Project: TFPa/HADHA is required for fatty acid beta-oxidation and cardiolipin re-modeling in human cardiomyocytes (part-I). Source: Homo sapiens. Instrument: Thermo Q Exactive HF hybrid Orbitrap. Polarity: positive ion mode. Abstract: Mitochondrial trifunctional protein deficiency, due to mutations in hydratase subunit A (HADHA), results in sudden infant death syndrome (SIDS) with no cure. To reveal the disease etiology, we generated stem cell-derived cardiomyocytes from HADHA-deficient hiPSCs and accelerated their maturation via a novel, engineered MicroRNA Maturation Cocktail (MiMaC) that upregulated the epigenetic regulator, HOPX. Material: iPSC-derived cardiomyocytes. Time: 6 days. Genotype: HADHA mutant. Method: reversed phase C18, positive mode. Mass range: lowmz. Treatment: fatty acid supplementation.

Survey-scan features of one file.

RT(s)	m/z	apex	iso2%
287	750.565	6.6e5	-
287	156.881	5.3e5	-
287	156.885	3.9e5	-
287	183.637	3.8e5	-
287	1046.818	3.4e5	-
287	226.150	3.3e5	-
287	226.395	3.0e5	-
287	738.033	2.8e5	-
287	221.887	2.0e5	-
287	157.132	1.8e5	-
288	932.619	5.1e5	-
288	757.380	4.1e5	-
288	718.597	3.1e5	-
288	583.323	2.1e5	-
288	603.293	2.1e5	-
288	183.641	1.9e5	-
290	930.605	1.3e6	-
290	810.003	8.3e5	-
290	788.614	6.2e5	-
290	913.578	5.3e5	-
290	764.522	1.8e6	-
290	653.550	9.8e5	-
290	793.559	8.6e5	-
290	782.172	6.7e5	-
290	714.506	5.9e5	-
290	769.055	5.8e5	-
291	763.529	1.5e6	-
291	551.504	1.0e6	-
291	740.558	6.5e5	-
291	787.581	5.7e5	-
291	794.598	4.8e5	-
291	279.168	2.5e5	-
293	714.542	4.5e5	-
293	380.279	2.2e5	-
293	300.144	1.9e5	-
293	755.540	1.2e6	-
293	202.148	1.9e6	-
293	202.393	1.4e6	-
293	700.573	1.4e6	-
293	720.553	1.0e6	-
